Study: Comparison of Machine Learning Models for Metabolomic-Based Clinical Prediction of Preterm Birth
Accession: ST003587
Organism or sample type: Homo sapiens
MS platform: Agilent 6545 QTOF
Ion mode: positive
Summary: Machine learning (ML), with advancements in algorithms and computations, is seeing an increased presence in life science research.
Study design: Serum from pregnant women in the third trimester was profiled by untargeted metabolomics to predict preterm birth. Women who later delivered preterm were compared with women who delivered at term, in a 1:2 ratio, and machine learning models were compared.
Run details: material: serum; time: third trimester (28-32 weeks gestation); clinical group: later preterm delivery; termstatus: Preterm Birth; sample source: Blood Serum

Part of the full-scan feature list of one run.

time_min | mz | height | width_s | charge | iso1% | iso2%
6.63 | 193.120 | 9.1e3 | 4 | - | - | -
6.63 | 565.354 | 5.5e3 | 9 | 1 | 21 | -
6.63 | 255.156 | 5.5e3 | 5 | 1 | 11 | -
6.66 | 278.172 | 4.7e3 | 3 | 1 | 16 | -
6.67 | 609.380 | 5.0e3 | 8 | - | - | -
6.68 | 374.232 | 5.5e3 | 3 | - | - | -
6.72 | 119.085 | 4.9e3 | 4 | 1 | 8 | -
6.80 | 144.138 | 2.2e4 | 3 | 1 | 6 | -
6.81 | 193.120 | 8.8e3 | 3 | 1 | 11 | -
6.84 | 269.135 | 3.1e4 | 3 | 1 | 8 | 1
6.85 | 311.182 | 7.0e4 | 3 | 1 | 10 | 1
6.91 | 237.145 | 7.6e3 | 4 | 1 | 15 | -
6.92 | 235.130 | 3.6e4 | 5 | 1 | 9 | -
6.93 | 225.110 | 7.4e4 | 4 | 1 | 6 | 1
6.93 | 185.117 | 1.7e4 | 3 | 1 | 9 | -
6.93 | 222.101 | 1.0e4 | 3 | 2 | 17 | -
6.93 | 241.074 | 9.6e3 | 4 | 1 | 10 | -
6.93 | 247.091 | 4.0e4 | 3 | 1 | 7 | -
6.93 | 449.211 | 2.2e4 | 2 | 1 | 15 | 3
6.93 | 141.554 | 1.4e4 | 4 | 1 | 2 | 3
6.93 | 443.194 | 6.4e3 | 3 | 1 | 16 | -
6.94 | 266.172 | 5.2e4 | 3 | 1 | 9 | 1
6.94 | 226.180 | 7.6e3 | 3 | 1 | 13 | -
6.94 | 244.191 | 6.8e3 | 3 | 1 | 13 | -
6.96 | 213.146 | 5.4e3 | 4 | 1 | 10 | -
6.98 | 299.109 | 4.4e4 | 3 | 1 | 8 | 1
7.06 | 261.109 | 6.2e3 | 3 | 1 | 12 | -
7.09 | 331.150 | 5.8e3 | 4 | 1 | 14 | -
7.10 | 274.236 | 8.3e3 | 3 | 1 | 13 | -
7.10 | 213.146 | 8.5e4 | 3 | 1 | 6 | 1
7.14 | 263.124 | 6.0e3 | 3 | 1 | 13 | -
7.15 | 341.192 | 4.7e3 | 4 | 1 | 18 | -
7.16 | 292.188 | 1.4e4 | 3 | 1 | 11 | -
7.16 | 270.206 | 1.0e4 | 3 | 1 | 14 | -
7.19 | 381.187 | 6.5e3 | 3 | 1 | 16 | -
7.19 | 297.167 | 2.0e6 | 4 | 1 | 16 | 2
7.19 | 257.175 | 1.4e5 | 3 | 1 | 10 | 1
7.19 | 275.185 | 1.1e5 | 4 | 1 | 9 | 1
7.19 | 593.326 | 5.0e4 | 2 | 1 | 21 | 3
7.19 | 571.344 | 4.2e4 | 3 | 1 | 21 | 3
7.19 | 319.148 | 2.8e4 | 3 | 1 | 10 | -
7.19 | 177.583 | 2.1e4 | 4 | 2 | 16 | -
7.19 | 587.309 | 1.3e4 | 2 | 1 | 23 | 4
7.19 | 313.133 | 8.6e3 | 4 | 1 | 10 | 4
7.20 | 294.158 | 1.0e4 | 3 | 2 | 29 | -
7.20 | 157.070 | 6.9e3 | 4 | 2 | 18 | -
7.26 | 266.145 | 5.5e3 | 3 | 2 | 28 | -
7.27 | 201.149 | 2.2e4 | 3 | 1 | 10 | -
7.27 | 238.132 | 2.0e4 | 3 | 2 | 19 | -
7.27 | 303.110 | 8.1e3 | 4 | 1 | 12 | -
7.27 | 347.208 | 7.8e3 | 3 | 2 | 32 | -
7.27 | 219.159 | 6.5e3 | 3 | 1 | 10 | -
7.27 | 149.570 | 9.1e3 | 5 | - | - | -
7.31 | 389.249 | 5.6e3 | 9 | - | - | -
7.35 | 351.177 | 4.3e4 | 3 | 1 | 11 | -
7.35 | 213.146 | 6.1e3 | 4 | 1 | 9 | -
7.36 | 207.136 | 1.7e4 | 4 | 1 | 9 | -
7.36 | 261.110 | 3.3e5 | 4 | 1 | 9 | 1
7.37 | 395.204 | 1.8e5 | 3 | 1 | 15 | 2
7.38 | 274.273 | 1.1e4 | 3 | 1 | 13 | -
7.40 | 227.126 | 1.5e5 | 3 | 1 | 7 | 1
7.41 | 332.182 | 4.8e3 | 3 | 1 | 18 | -
7.43 | 320.101 | 1.4e4 | 5 | 1 | 10 | -
7.43 | 219.159 | 1.3e4 | 4 | 1 | 9 | -
7.44 | 347.208 | 2.9e5 | 4 | 2 | 34 | -
7.44 | 238.133 | 1.9e5 | 4 | 2 | 20 | -
7.44 | 521.262 | 6.2e4 | 4 | 1 | 17 | 3
7.44 | 241.141 | 5.9e4 | 5 | 1 | 7 | -
7.44 | 303.111 | 3.4e4 | 6 | 1 | 10 | 2
7.44 | 201.148 | 3.2e4 | 4 | 1 | 9 | -
7.44 | 490.221 | 3.1e4 | 3 | 1 | 19 | 3
7.44 | 538.252 | 2.3e4 | 4 | 1 | 16 | 3
7.44 | 246.118 | 6.1e3 | 4 | 2 | 26 | -
7.44 | 461.267 | 5.2e3 | 4 | - | - | -
7.44 | 127.112 | 5.2e3 | 8 | 1 | 9 | -
7.44 | 275.116 | 5.0e3 | 4 | 1 | 11 | -
7.44 | 459.291 | 4.8e3 | 4 | 1 | 19 | -
7.44 | 339.219 | 4.8e3 | 4 | 2 | 44 | -
7.47 | 149.570 | 2.0e4 | 9 | - | - | -
7.48 | 131.001 | 5.1e3 | 9 | - | - | -
7.48 | 207.135 | 6.6e3 | 4 | 1 | 12 | -
7.52 | 237.145 | 5.8e3 | 3 | - | - | -
7.52 | 283.151 | 1.0e5 | 3 | 1 | 9 | 1
7.55 | 337.161 | 1.1e4 | 3 | 1 | 13 | -
7.57 | 407.203 | 1.8e4 | 3 | 1 | 16 | -
7.59 | 158.153 | 4.8e3 | 4 | - | - | -
7.61 | 214.120 | 6.1e4 | 3 | 1 | 9 | -
7.61 | 192.138 | 5.8e4 | 3 | 1 | 9 | 1
7.63 | 207.136 | 6.0e3 | 4 | - | - | -
7.65 | 421.182 | 1.3e4 | 3 | 1 | 15 | -
7.68 | 244.263 | 6.5e3 | 3 | 1 | 13 | -
7.69 | 285.169 | 7.9e3 | 3 | 1 | 14 | -
7.69 | 355.208 | 7.3e4 | 6 | 1 | 11 | 1
7.69 | 307.151 | 2.7e4 | 3 | 1 | 11 | -
7.72 | 250.177 | 5.3e4 | 8 | 1 | 9 | 1
7.72 | 228.195 | 4.9e3 | 8 | 1 | 14 | -
7.74 | 303.167 | 6.5e3 | 3 | 1 | 12 | -
7.75 | 311.182 | 6.1e4 | 3 | 1 | 11 | 1
7.75 | 287.172 | 9.2e3 | 3 | 1 | 13 | -
7.76 | 451.228 | 5.7e3 | 3 | 1 | 20 | -
7.77 | 351.176 | 8.5e3 | 4 | 1 | 15 | -
7.78 | 302.268 | 4.7e3 | 4 | 1 | 20 | -
7.84 | 244.263 | 1.0e4 | 4 | 1 | 14 | -
7.85 | 230.247 | 9.9e3 | 4 | 1 | 13 | -
7.85 | 158.154 | 2.4e4 | 4 | 1 | 8 | -
7.86 | 228.269 | 1.3e5 | 5 | 1 | 12 | 1
7.86 | 483.255 | 5.8e3 | 8 | 1 | 21 | -
7.89 | 381.187 | 6.6e3 | 4 | 1 | 14 | -
7.91 | 403.265 | 5.9e3 | 10 | 1 | 19 | -
7.91 | 491.314 | 4.8e3 | 10 | 1 | 20 | -
7.91 | 207.136 | 1.3e4 | 3 | 1 | 9 | -
7.91 | 447.290 | 6.2e3 | 10 | - | - | -
7.95 | 149.514 | 1.9e4 | 4 | - | - | -
7.95 | 241.029 | 1.4e4 | 4 | 1 | 10 | 3
7.95 | 258.534 | 5.3e3 | 3 | 2 | 30 | -
7.96 | 170.027 | 1.5e4 | 4 | 2 | 17 | -
7.96 | 302.268 | 8.4e3 | 4 | 1 | 16 | -
7.98 | 224.074 | 2.3e4 | 4 | 1 | 8 | 3
7.98 | 303.156 | 3.0e4 | 3 | 1 | 10 | -
7.99 | 407.203 | 1.5e5 | 4 | 1 | 16 | 2
7.99 | 250.060 | 8.8e3 | 3 | 1 | 9 | 25
8.02 | 271.187 | 2.5e4 | 4 | 1 | 11 | 1
8.02 | 277.140 | 6.8e3 | 4 | 1 | 13 | -
8.08 | 297.167 | 2.3e4 | 3 | 1 | 11 | -
8.12 | 407.203 | 8.0e4 | 3 | 1 | 14 | 2
8.12 | 221.151 | 5.7e3 | 4 | 1 | 13 | -
8.14 | 255.156 | 1.4e4 | 3 | 1 | 8 | -
8.18 | 369.223 | 5.7e3 | 4 | 1 | 16 | -
8.26 | 220.133 | 1.4e5 | 4 | 1 | 8 | 1
8.26 | 174.128 | 2.8e4 | 4 | 1 | 9 | -
8.27 | 409.162 | 8.3e4 | 3 | 1 | 15 | 2
8.30 | 391.208 | 9.3e3 | 3 | - | - | -
8.30 | 359.181 | 6.1e3 | 7 | 1 | 17 | -
8.31 | 325.198 | 6.0e4 | 3 | 1 | 12 | 1
8.33 | 172.170 | 2.6e4 | 3 | 1 | 7 | -
8.35 | 393.187 | 6.5e3 | 4 | 1 | 19 | 4
8.39 | 391.209 | 1.4e5 | 3 | 1 | 15 | 2
8.41 | 367.172 | 1.6e4 | 4 | 1 | 12 | 2
8.42 | 245.079 | 2.0e5 | 4 | 1 | 8 | 1
8.42 | 149.023 | 3.1e4 | 4 | 1 | 6 | -
8.42 | 223.096 | 7.4e3 | 4 | 1 | 13 | -
8.42 | 177.054 | 1.1e4 | 4 | 1 | 8 | -
8.42 | 151.538 | 4.9e3 | 4 | 2 | 16 | -
8.47 | 437.192 | 6.6e3 | 3 | 1 | 20 | -
8.47 | 505.333 | 5.6e3 | 10 | - | - | -
8.53 | 363.176 | 6.8e3 | 3 | 1 | 15 | 4
8.54 | 409.218 | 1.8e4 | 4 | 1 | 14 | 3
8.55 | 222.149 | 1.0e5 | 4 | 1 | 9 | 1
8.55 | 176.143 | 4.8e3 | 4 | 1 | 16 | -
8.57 | 461.307 | 7.1e3 | 10 | - | - | -
8.58 | 221.151 | 5.5e3 | 4 | - | - | -
8.60 | 437.193 | 6.3e4 | 3 | 1 | 16 | 2
8.60 | 417.281 | 5.9e3 | 9 | 1 | 17 | -
8.62 | 395.203 | 8.2e3 | 3 | 1 | 16 | -
8.62 | 308.124 | 6.2e3 | 3 | 1 | 16 | -
8.63 | 333.166 | 2.5e4 | 3 | 1 | 12 | -
8.69 | 277.176 | 7.1e3 | 5 | 1 | 14 | -
8.70 | 311.183 | 5.0e5 | 4 | 1 | 15 | 1
8.70 | 289.200 | 2.0e4 | 3 | 1 | 12 | 2
8.72 | 383.240 | 1.5e5 | 4 | 1 | 15 | 1
8.76 | 256.299 | 6.7e3 | 8 | - | - | -
8.81 | 391.209 | 1.5e5 | 4 | 1 | 14 | 1
8.83 | 283.129 | 6.3e3 | 3 | 1 | 13 | -
8.85 | 387.192 | 1.2e4 | 3 | 1 | 13 | -
8.86 | 409.174 | 1.2e5 | 3 | 1 | 13 | 1
8.86 | 339.213 | 4.8e3 | 3 | 1 | 15 | -
8.88 | 194.117 | 9.8e3 | 5 | 1 | 10 | -
8.94 | 411.204 | 5.6e3 | 3 | 1 | 21 | -
8.96 | 241.177 | 5.1e3 | 4 | 1 | 13 | -
8.97 | 425.213 | 2.5e4 | 3 | 1 | 15 | 2
8.97 | 607.401 | 5.2e3 | 12 | 1 | 25 | -
8.97 | 297.145 | 4.7e3 | 3 | 1 | 15 | -
9.00 | 415.211 | 6.0e4 | 4 | 1 | 17 | 2
9.00 | 437.193 | 6.1e5 | 5 | 1 | 24 | 3
9.00 | 432.237 | 4.0e4 | 3 | 1 | 18 | 2
9.00 | 851.397 | 3.2e4 | 3 | 1 | 43 | 8
9.01 | 460.268 | 2.4e4 | 4 | 1 | 18 | 3
9.01 | 453.166 | 1.1e4 | 4 | 1 | 19 | 7
9.02 | 468.307 | 7.1e3 | 4 | 1 | 19 | -
9.04 | 563.375 | 7.3e3 | 10 | 1 | 22 | -
9.05 | 391.208 | 2.1e4 | 3 | 1 | 16 | -
9.07 | 270.148 | 1.8e4 | 3 | 1 | 15 | -
9.10 | 236.165 | 7.8e4 | 6 | - | - | -
9.12 | 237.167 | 7.2e3 | 6 | - | - | -
9.14 | 519.349 | 7.7e3 | 10 | 1 | 21 | -
9.21 | 475.322 | 7.3e3 | 8 | - | - | -
9.21 | 517.172 | 6.5e4 | 3 | 1 | 14 | 2
9.22 | 337.234 | 3.9e4 | 4 | 1 | 12 | 1
9.22 | 467.260 | 3.0e4 | 3 | 1 | 16 | 2
9.23 | 437.192 | 3.2e4 | 4 | - | - | -
9.26 | 306.263 | 2.1e4 | 4 | 1 | 11 | 2
9.27 | 311.218 | 2.7e4 | 4 | 1 | 11 | 1
9.27 | 439.228 | 4.9e3 | 4 | 1 | 18 | -
9.28 | 249.182 | 3.9e4 | 4 | 1 | 9 | 1
9.29 | 315.156 | 3.6e4 | 3 | 1 | 11 | -
9.31 | 335.182 | 9.8e4 | 3 | 1 | 11 | 1
9.31 | 325.197 | 5.8e3 | 4 | - | - | -
9.35 | 494.323 | 1.3e4 | 4 | 1 | 18 | 3
9.38 | 331.150 | 9.7e3 | 3 | 1 | 14 | -
9.38 | 709.469 | 5.1e3 | 11 | 1 | 31 | -
9.39 | 437.193 | 6.4e4 | 4 | 1 | 16 | 2
9.39 | 253.141 | 2.0e4 | 4 | 1 | 9 | -
9.43 | 303.156 | 2.4e4 | 5 | 1 | 11 | 2
9.46 | 505.315 | 5.1e3 | 12 | - | - | -
9.46 | 665.443 | 7.5e3 | 10 | - | - | -
9.52 | 483.302 | 5.6e3 | 12 | - | - | -
9.54 | 279.646 | 6.5e3 | 5 | 2 | 31 | -
9.54 | 520.339 | 5.8e4 | 4 | 1 | 18 | 3
9.54 | 542.320 | 1.7e4 | 4 | 1 | 20 | -
9.57 | 621.417 | 8.1e3 | 10 | 1 | 27 | -
9.59 | 544.338 | 1.1e4 | 4 | 1 | 22 | 4
9.59 | 461.289 | 6.3e3 | 11 | 2 | 46 | -
9.64 | 526.304 | 8.1e3 | 5 | 1 | 15 | -
9.65 | 478.291 | 7.3e3 | 3 | 1 | 19 | 5
9.65 | 453.245 | 1.8e4 | 3 | 1 | 15 | 3
9.66 | 363.176 | 5.8e3 | 3 | 1 | 15 | 4
9.67 | 439.276 | 6.1e3 | 10 | 2 | 43 | -
9.67 | 577.390 | 7.9e3 | 9 | 1 | 28 | 5
9.68 | 502.291 | 5.5e3 | 3 | 1 | 24 | -
9.69 | 525.302 | 4.1e4 | 5 | - | - | -
9.70 | 590.320 | 8.2e3 | 3 | 1 | 25 | -
9.71 | 542.322 | 3.9e5 | 5 | 1 | 26 | -
9.71 | 279.647 | 2.9e4 | 5 | 2 | 25 | -
9.71 | 539.312 | 8.8e3 | 4 | 2 | 53 | -
9.71 | 568.337 | 8.8e3 | 4 | 1 | 28 | 5
9.71 | 104.106 | 5.6e3 | 6 | - | - | -
9.72 | 520.340 | 4.7e5 | 5 | 1 | 27 | 3
9.74 | 544.339 | 1.2e5 | 4 | 1 | 21 | 2
9.74 | 566.321 | 8.7e4 | 4 | 1 | 22 | -
9.75 | 291.646 | 7.6e3 | 5 | 2 | 28 | -
9.76 | 299.219 | 1.2e4 | 4 | 1 | 12 | -
9.76 | 453.245 | 9.2e3 | 4 | 1 | 18 | -
9.78 | 431.297 | 6.4e3 | 3 | 1 | 20 | -
9.78 | 343.244 | 1.2e4 | 4 | 1 | 13 | -
9.78 | 387.270 | 9.7e3 | 4 | 1 | 16 | -
9.79 | 241.177 | 4.8e4 | 3 | 1 | 8 | 1
9.79 | 417.263 | 5.1e3 | 14 | 2 | 42 | -
9.80 | 556.349 | 4.8e3 | 12 | 1 | 20 | -
9.82 | 533.364 | 6.0e3 | 9 | - | - | -
9.82 | 273.109 | 5.6e3 | 4 | 1 | 12 | -
9.84 | 534.336 | 5.8e3 | 13 | - | - | -
9.85 | 372.346 | 8.2e3 | 5 | 1 | 20 | 3
9.90 | 496.339 | 5.7e4 | 4 | 1 | 18 | 2
9.90 | 518.320 | 1.7e4 | 4 | 1 | 17 | -
9.90 | 267.646 | 8.2e3 | 4 | 2 | 25 | -
9.90 | 339.213 | 6.5e3 | 3 | 1 | 15 | -
9.95 | 512.323 | 7.5e3 | 12 | 2 | 48 | -
9.95 | 723.485 | 6.6e3 | 11 | 1 | 30 | 8
9.98 | 291.195 | 1.8e4 | 3 | 1 | 14 | 2
9.98 | 325.199 | 6.3e3 | 3 | 1 | 15 | -
9.98 | 276.158 | 5.4e3 | 4 | 1 | 17 | -
9.99 | 347.182 | 4.0e4 | 3 | 1 | 12 | 1
10.02 | 490.310 | 8.5e3 | 10 | 1 | 15 | -
10.04 | 454.291 | 1.7e4 | 3 | 1 | 16 | 3
10.07 | 468.297 | 7.8e3 | 13 | 2 | 45 | -
10.07 | 679.458 | 7.6e3 | 9 | 1 | 27 | 6
10.08 | 467.260 | 5.3e3 | 6 | 1 | 20 | -
10.11 | 496.340 | 5.2e5 | 5 | 1 | 25 | 3
10.11 | 518.321 | 4.1e5 | 5 | 1 | 24 | 2
10.11 | 267.647 | 3.6e4 | 6 | 2 | 21 | -
10.11 | 515.312 | 1.2e4 | 4 | 2 | 49 | -
10.12 | 991.671 | 1.7e4 | 3 | 1 | 39 | 8
10.12 | 765.986 | 6.0e3 | 4 | 2 | 79 | -
10.12 | 104.106 | 5.5e3 | 6 | - | - | -
10.15 | 546.354 | 2.1e4 | 4 | 1 | 21 | 3
10.15 | 568.336 | 1.7e4 | 4 | 1 | 22 | 4
10.16 | 289.153 | 2.7e4 | 4 | 1 | 8 | -
10.16 | 267.171 | 6.5e3 | 4 | 1 | 12 | -
10.17 | 309.181 | 5.2e3 | 5 | 1 | 17 | -
10.20 | 446.284 | 7.4e3 | 11 | - | - | -
10.23 | 635.432 | 5.6e3 | 10 | 1 | 35 | -
10.24 | 343.223 | 1.4e4 | 3 | 1 | 14 | -
10.24 | 522.354 | 8.4e3 | 4 | 1 | 20 | 4
10.27 | 563.357 | 6.1e3 | 12 | 2 | 54 | -
10.29 | 287.197 | 6.1e3 | 4 | 1 | 13 | -
10.32 | 424.271 | 6.4e3 | 11 | 2 | 40 | -
10.34 | 541.344 | 7.8e3 | 12 | 1 | 21 | -
10.38 | 309.205 | 6.0e3 | 4 | 1 | 17 | -
10.41 | 519.331 | 7.5e3 | 14 | 2 | 55 | -
10.41 | 531.351 | 6.5e3 | 3 | 1 | 25 | -
10.42 | 553.334 | 1.4e5 | 3 | 1 | 24 | 3
10.42 | 576.409 | 7.0e3 | 3 | 1 | 30 | 6
10.42 | 548.378 | 5.3e3 | 3 | 1 | 24 | -
10.43 | 489.338 | 5.5e3 | 4 | 1 | 21 | -
10.44 | 269.208 | 3.4e4 | 4 | 1 | 9 | 1
10.44 | 522.355 | 9.7e4 | 5 | 1 | 21 | 2
10.44 | 544.336 | 3.7e4 | 4 | 1 | 18 | 3
10.45 | 445.312 | 1.0e4 | 4 | 1 | 17 | 3
10.45 | 280.654 | 9.4e3 | 5 | 2 | 24 | -
10.45 | 313.234 | 2.7e4 | 4 | 1 | 11 | 1
10.46 | 401.286 | 1.5e4 | 4 | 1 | 17 | 3
10.47 | 357.260 | 2.0e4 | 4 | 1 | 14 | 2
10.49 | 504.351 | 8.0e3 | 3 | - | - | -
10.50 | 481.277 | 1.3e5 | 3 | 1 | 19 | 2
10.50 | 459.294 | 5.2e3 | 3 | 1 | 23 | -
10.50 | 294.206 | 9.1e3 | 3 | 1 | 14 | -
10.50 | 221.117 | 7.4e3 | 4 | 1 | 15 | -
10.50 | 476.320 | 7.0e3 | 3 | 1 | 21 | -
10.51 | 299.161 | 6.7e4 | 4 | 1 | 11 | 1
10.51 | 322.237 | 3.9e4 | 4 | 1 | 15 | 1
10.53 | 497.318 | 8.4e3 | 11 | - | - | -
10.53 | 669.417 | 8.2e3 | 3 | 1 | 29 | 5
10.55 | 625.391 | 1.0e4 | 3 | 1 | 27 | 7
10.58 | 581.365 | 1.3e4 | 3 | 1 | 23 | 4
10.60 | 537.338 | 1.3e4 | 3 | 1 | 21 | 4
10.61 | 592.378 | 5.4e3 | 13 | 1 | 22 | -
10.63 | 493.312 | 1.4e4 | 3 | 1 | 20 | 7
10.64 | 449.286 | 1.1e4 | 3 | 1 | 18 | 4
10.64 | 475.305 | 7.4e3 | 12 | 2 | 47 | -
10.64 | 361.234 | 5.7e3 | 3 | 1 | 19 | -
10.64 | 405.260 | 8.1e3 | 3 | 1 | 19 | -
10.66 | 421.231 | 6.8e3 | 3 | 1 | 16 | -
10.66 | 277.179 | 4.9e3 | 3 | 1 | 14 | -
10.73 | 570.365 | 5.5e3 | 12 | 2 | 61 | -
10.77 | 453.291 | 6.2e3 | 12 | 2 | 45 | -
10.86 | 548.352 | 6.2e3 | 11 | - | - | -
10.90 | 291.229 | 8.7e3 | 4 | - | - | -
10.92 | 495.292 | 6.3e3 | 3 | 1 | 22 | -
10.95 | 301.141 | 1.0e5 | 5 | 1 | 11 | 1
10.95 | 324.216 | 5.8e3 | 5 | 1 | 17 | -
10.95 | 279.158 | 4.8e3 | 4 | 1 | 21 | -
10.96 | 149.023 | 5.9e3 | 5 | 1 | 9 | -
10.96 | 526.339 | 5.6e3 | 13 | 2 | 50 | -
11.02 | 90.507 | 6.9e3 | 164 | - | - | -
11.04 | 379.186 | 5.5e3 | 5 | 1 | 20 | -
11.06 | 349.176 | 8.6e3 | 4 | 1 | 19 | -
11.06 | 504.325 | 4.9e3 | 13 | - | - | -
11.12 | 415.302 | 4.8e3 | 4 | 1 | 19 | -
11.13 | 327.249 | 7.6e3 | 4 | 1 | 14 | -
11.13 | 283.223 | 6.2e3 | 5 | 1 | 12 | -
11.14 | 371.276 | 5.7e3 | 4 | 1 | 17 | -
11.66 | 425.213 | 5.0e3 | 3 | 1 | 16 | -
11.79 | 309.202 | 1.1e4 | 3 | 1 | 13 | -
12.05 | 437.286 | 4.0e4 | 2 | 1 | 15 | 2
12.05 | 460.362 | 8.2e3 | 3 | 1 | 22 | 4
12.05 | 459.268 | 5.6e3 | 2 | 1 | 31 | -
12.05 | 367.187 | 6.6e3 | 4 | 1 | 18 | 42
12.18 | 144.982 | 7.5e3 | 90 | 1 | 4 | -
12.21 | 385.166 | 6.8e3 | 3 | 1 | 19 | 29
12.22 | 494.564 | 7.0e3 | 7 | 1 | 30 | -
12.27 | 352.177 | 4.9e3 | 5 | 1 | 18 | 32
12.37 | 361.166 | 2.2e4 | 4 | 1 | 15 | 33
12.45 | 184.985 | 6.7e3 | 6 | - | - | -
12.46 | 682.362 | 7.1e3 | 3 | - | - | -
12.48 | 659.286 | 5.0e3 | 3 | 1 | 30 | -
12.50 | 337.166 | 1.8e4 | 7 | 1 | 14 | 31
12.50 | 535.395 | 5.3e3 | 3 | 1 | 23 | -
12.50 | 522.596 | 1.6e4 | 8 | 1 | 29 | 4
12.63 | 184.985 | 5.7e3 | 25 | - | - | -
12.85 | 550.627 | 1.5e4 | 11 | 1 | 36 | 5
12.92 | 638.214 | 2.1e4 | 11 | 1 | 48 | 31
12.93 | 610.183 | 1.8e4 | 11 | 1 | 45 | 31
12.96 | 491.369 | 9.5e3 | 3 | 1 | 21 | 4
12.97 | 561.411 | 1.8e4 | 3 | 1 | 27 | -
12.97 | 583.393 | 5.1e3 | 3 | 1 | 25 | -
12.98 | 563.428 | 1.2e5 | 3 | 1 | 25 | 3
12.99 | 585.409 | 3.4e4 | 3 | 1 | 23 | 4
13.08 | 144.982 | 5.7e3 | 4 | - | - | -
13.12 | 513.351 | 5.0e3 | 4 | 1 | 23 | -
13.13 | 491.369 | 1.5e4 | 4 | 1 | 21 | 4
13.14 | 563.427 | 5.4e4 | 3 | 1 | 23 | 3
13.15 | 585.409 | 1.7e4 | 3 | 1 | 26 | 4
13.19 | 380.208 | 5.3e3 | 9 | 1 | 20 | 38
13.28 | 638.214 | 2.8e4 | 25 | 1 | 48 | 31
13.28 | 610.183 | 2.1e4 | 24 | 1 | 45 | 31
14.10 | 423.250 | 1.2e4 | 4 | 1 | 17 | 32
14.23 | 144.982 | 8.9e3 | 97 | 1 | 4 | -
14.60 | 585.269 | 1.8e4 | 5 | 1 | 24 | 5
14.62 | 584.261 | 4.8e3 | 5 | - | - | -
14.75 | 184.985 | 3.9e4 | 13 | - | - | -
14.75 | 90.507 | 2.4e4 | 9 | - | - | -
14.75 | 143.959 | 1.4e4 | 14 | 1 | 3 | 36
14.75 | 186.981 | 1.1e4 | 14 | 1 | 7 | 13
14.75 | 243.884 | 8.0e3 | 13 | 1 | 11 | -
14.75 | 140.995 | 4.7e3 | 14 | - | - | -
14.76 | 98.961 | 1.7e4 | 12 | - | - | -
14.76 | 201.975 | 1.4e4 | 10 | 1 | 4 | 31
14.76 | 91.504 | 7.6e3 | 9 | - | - | -
14.76 | 99.969 | 6.3e3 | 13 | - | - | -
14.76 | 284.910 | 5.5e3 | 13 | 1 | 15 | 40
14.76 | 100.956 | 5.1e3 | 13 | - | - | -
14.76 | 69.994 | 1.1e4 | 8 | - | - | -
15.23 | 121.051 | 7.9e4 | 23 | - | - | -
15.71 | 121.051 | 7.9e4 | 13 | 1 | 4 | -
15.85 | 121.051 | 7.9e4 | 9 | - | - | -
16.02 | 121.051 | 7.4e4 | 8 | - | - | -
16.14 | 121.051 | 8.1e4 | 5 | - | - | -
16.46 | 121.051 | 7.6e4 | 12 | 1 | 4 | -
16.65 | 121.051 | 7.9e4 | 24 | - | - | -
17.10 | 121.051 | 8.3e4 | 11 | - | - | -
17.35 | 121.051 | 7.2e4 | 8 | - | - | -
17.47 | 121.051 | 7.5e4 | 8 | - | - | -
17.61 | 121.051 | 7.6e4 | 11 | - | - | -
17.92 | 121.051 | 8.1e4 | 15 | - | - | -
18.09 | 121.051 | 7.3e4 | 8 | - | - | -
18.31 | 121.051 | 8.3e4 | 8 | - | - | -
18.50 | 121.051 | 7.8e4 | 8 | - | - | -
18.55 | 121.051 | 7.0e4 | 2 | - | - | -
18.68 | 121.051 | 7.2e4 | 11 | - | - | -
